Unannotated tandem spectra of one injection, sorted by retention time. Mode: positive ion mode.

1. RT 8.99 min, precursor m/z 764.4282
* 133.0813:10
* 205.0565:10
* 229.2047:10
* 284.8248:9
* 643.4720:62
* 644.4743:25
* 645.4724:11
* 645.4940:10
* 676.3607:9
* 764.4278:100

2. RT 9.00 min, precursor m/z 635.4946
* 125.0930:73
* 193.1436:47
* 242.8443:49
* 301.2099:51
* 304.2228:47
* 626.9733:100
* 627.4666:80
* 627.9741:59
* 628.4894:75
* 633.4335:78

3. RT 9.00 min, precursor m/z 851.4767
* 164.0755:8
* 181.1186:7
* 199.0961:7
* 371.1217:8
* 646.2488:8
* 731.5269:41
* 732.5369:25
* 750.5442:15
* 751.5368:9
* 851.4756:100

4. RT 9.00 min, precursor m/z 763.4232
* 283.1122:10
* 291.2187:8
* 354.8239:7
* 358.8123:7
* 603.5432:7
* 643.4787:21
* 644.4705:9
* 662.4830:11
* 760.5480:14
* 763.4261:100

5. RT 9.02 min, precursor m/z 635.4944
* 115.1125:6
* 117.0906:8
* 125.0991:4
* 173.1534:7
* 231.1960:5
* 369.2515:4
* 626.9717:20
* 627.4813:14
* 627.9766:7
* 635.4864:100

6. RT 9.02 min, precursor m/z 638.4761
* 115.1100:18
* 173.1528:20
* 298.7399:11
* 301.2239:10
* 626.9714:17
* 627.4768:22
* 635.4918:63
* 635.9888:100
* 636.4872:64
* 638.4673:92

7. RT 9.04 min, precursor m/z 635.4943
* 115.1104:8
* 117.0887:5
* 173.1537:15
* 241.1960:5
* 327.7600:5
* 626.9756:24
* 627.4757:13
* 627.9751:7
* 629.4420:11
* 635.4891:100

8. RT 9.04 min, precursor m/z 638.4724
* 173.1530:23
* 175.1315:9
* 626.9789:17
* 627.4750:26
* 627.9850:12
* 629.4489:14
* 635.4879:100
* 635.9937:63
* 636.4927:36
* 638.4655:88

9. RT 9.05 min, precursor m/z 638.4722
* 115.1111:13
* 173.1541:22
* 626.9789:20
* 627.4780:20
* 627.9803:11
* 629.4509:9
* 635.4892:90
* 635.9918:97
* 636.4918:43
* 638.4670:100

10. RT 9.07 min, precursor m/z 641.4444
* 173.1534:11
* 185.1299:6
* 214.1526:7
* 629.9499:11
* 630.4547:7
* 637.9669:87
* 638.4670:100
* 638.9705:56
* 639.4633:27
* 641.4478:35

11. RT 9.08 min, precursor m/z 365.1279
* 116.0819:71
* 118.9744:100
* 122.1067:79
* 129.9860:54
* 142.0841:96
* 203.1253:68
* 216.9335:71
* 251.9408:96
* 363.1869:68

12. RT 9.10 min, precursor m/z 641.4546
* 173.1549:7
* 429.2875:4
* 629.4531:14
* 629.9531:8
* 637.9683:92
* 638.3262:5
* 638.4690:100
* 638.9691:50
* 639.4709:25
* 641.4531:31

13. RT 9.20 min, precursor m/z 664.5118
* 115.1073:20
* 173.1502:19
* 226.9472:17
* 283.2371:19
* 439.2093:54
* 495.2661:48
* 496.2749:29
* 607.3755:19
* 662.4830:28
* 664.5098:100

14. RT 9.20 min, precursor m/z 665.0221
* 115.1105:33
* 173.1588:23
* 305.1706:23
* 495.2598:31
* 551.3315:35
* 607.3646:25
* 655.9874:49
* 656.0868:22
* 656.9902:28
* 663.4537:100

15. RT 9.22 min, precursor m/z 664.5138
* 115.1106:9
* 117.0906:7
* 173.1522:12
* 495.2643:16
* 551.3345:7
* 655.9977:10
* 656.4949:19
* 656.9933:9
* 658.4780:8
* 664.5093:100

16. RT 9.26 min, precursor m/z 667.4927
* 115.1107:10
* 117.0909:7
* 173.1528:17
* 655.9955:15
* 656.5012:16
* 658.4789:7
* 664.5124:100
* 665.0117:89
* 665.5114:28
* 667.4896:94

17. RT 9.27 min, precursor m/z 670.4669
* 173.1554:14
* 214.1560:5
* 301.2253:6
* 658.4773:5
* 659.4686:5
* 666.9865:87
* 667.4897:100
* 667.9900:57
* 668.4890:17
* 670.4700:32

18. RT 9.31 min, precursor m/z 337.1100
* 112.0879:6
* 151.0988:6
* 184.8865:6
* 252.8667:6
* 270.8910:5
* 284.0342:6
* 315.2485:6
* 335.1809:6
* 335.2158:9
* 337.1056:100

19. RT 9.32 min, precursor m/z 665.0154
* 115.1109:9
* 117.0902:7
* 173.1530:25
* 174.1534:6
* 231.1971:8
* 233.1735:8
* 655.9986:18
* 656.4913:8
* 656.9971:5
* 665.0128:100

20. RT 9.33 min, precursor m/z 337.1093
* 177.0828:5
* 208.1691:7
* 221.0795:5
* 233.1471:8
* 245.2333:5
* 277.0612:6
* 315.7465:7
* 322.2481:5
* 337.1051:100

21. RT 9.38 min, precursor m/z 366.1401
* 141.1132:39
* 158.9544:46
* 214.9645:43
* 297.1732:43
* 300.9276:43
* 301.1276:48
* 319.3031:41
* 323.1801:41
* 351.2272:46
* 366.1387:100

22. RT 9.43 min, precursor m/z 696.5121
* 107.9663:10
* 115.1105:21
* 173.1527:26
* 272.1977:8
* 371.2422:9
* 685.0150:11
* 693.5304:100
* 694.0332:80
* 694.5342:37
* 696.5033:50

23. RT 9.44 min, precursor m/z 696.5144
* 115.1105:7
* 232.1874:5
* 233.1743:5
* 685.0154:9
* 685.5167:13
* 687.9908:8
* 693.5317:100
* 694.0311:96
* 694.5344:49
* 696.5084:60

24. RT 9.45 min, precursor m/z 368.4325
* 159.1305:36
* 198.2220:38
* 211.0962:33
* 216.9306:34
* 252.8726:34
* 365.1390:33
* 366.1376:100

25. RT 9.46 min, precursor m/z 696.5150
* 115.1100:8
* 117.0902:7
* 173.1535:13
* 231.1956:5
* 685.0198:6
* 685.5179:9
* 693.5320:100
* 694.0319:84
* 694.5366:30
* 696.5091:53

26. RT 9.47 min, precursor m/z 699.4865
* 115.1096:8
* 173.1550:12
* 231.1948:8
* 429.2776:7
* 687.9941:7
* 696.0070:70
* 696.5102:100
* 697.0120:54
* 697.5129:29
* 699.4896:18

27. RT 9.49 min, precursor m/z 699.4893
* 115.1124:8
* 173.1514:11
* 311.2274:5
* 689.0125:4
* 696.0065:70
* 696.5084:100
* 697.0132:69
* 697.2394:4
* 697.5131:22
* 699.4848:30

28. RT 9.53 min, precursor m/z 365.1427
* 131.0026:83
* 158.9619:100
* 198.9367:79
* 217.0773:88
* 226.8993:88
* 227.1869:79
* 243.0943:88
* 321.1639:83

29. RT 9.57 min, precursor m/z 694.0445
* 115.1140:100
* 173.1543:67
* 231.1934:43
* 233.1722:52
* 367.2681:41
* 685.0142:85
* 685.5194:44
* 686.0222:42
* 687.4740:49
* 691.6301:40

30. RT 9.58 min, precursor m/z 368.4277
* 123.9393:6
* 129.9919:8
* 227.1389:12
* 268.2695:6
* 301.9217:6
* 324.0027:8
* 365.1264:6
* 366.1380:26
* 366.9061:6
* 368.4261:100

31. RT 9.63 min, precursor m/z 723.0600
* 117.0929:32
* 173.1542:19
* 563.3879:23
* 685.4406:31
* 705.4863:28
* 714.0476:23
* 721.0350:21
* 721.3336:51
* 721.5010:24
* 723.0509:100

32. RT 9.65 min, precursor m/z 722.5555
* 115.1096:10
* 117.0932:5
* 173.1542:5
* 175.1296:5
* 685.4410:10
* 714.0350:6
* 715.0342:4
* 719.5541:6
* 720.6147:4
* 722.5515:100

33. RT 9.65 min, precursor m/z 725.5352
* 115.1122:17
* 117.0926:13
* 685.4323:46
* 705.4939:15
* 714.0354:20
* 721.5366:16
* 722.5540:100
* 723.0524:100
* 723.5525:60
* 725.5283:47

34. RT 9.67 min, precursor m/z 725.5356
* 115.1123:12
* 173.1540:21
* 685.4319:25
* 686.4296:12
* 687.4394:12
* 714.5300:9
* 722.5508:95
* 723.0535:100
* 723.5514:57
* 725.5309:85

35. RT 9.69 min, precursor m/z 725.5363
* 115.1111:6
* 173.1533:15
* 298.7398:5
* 685.4353:13
* 686.4352:8
* 714.0355:10
* 722.5502:85
* 723.0535:100
* 723.5566:43
* 725.5316:90

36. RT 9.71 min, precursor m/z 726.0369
* 115.1114:12
* 173.1547:15
* 233.1760:7
* 685.4287:8
* 714.5399:8
* 722.5504:66
* 723.0536:100
* 723.5542:54
* 724.0568:24
* 726.0325:40

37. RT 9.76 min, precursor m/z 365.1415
* 154.0869:87
* 158.9666:70
* 193.1082:83
* 243.1004:91
* 300.2178:83
* 303.1427:100
* 327.1742:100
* 347.3224:83
* 363.2065:91
* 363.2709:83

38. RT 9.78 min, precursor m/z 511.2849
* 133.0849:11
* 142.9393:100
* 175.9585:8
* 177.1147:12
* 206.1062:9
* 262.8786:8
* 267.2275:9
* 453.7799:9
* 509.3401:11
* 511.2855:17

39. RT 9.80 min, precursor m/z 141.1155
* 98.0742:5
* 99.0722:2
* 103.1085:3
* 111.9258:2
* 112.0869:33
* 113.0872:2
* 116.9718:3
* 141.1133:100

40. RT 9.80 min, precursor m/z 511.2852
* 96.0877:6
* 142.9380:100
* 143.0195:7
* 144.9352:17
* 147.1166:6
* 160.9495:6
* 219.0767:6
* 490.8712:10
* 494.4102:6
* 511.2788:13

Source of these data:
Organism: Homo sapiens
MS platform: maXis
Material: skin swab
Project: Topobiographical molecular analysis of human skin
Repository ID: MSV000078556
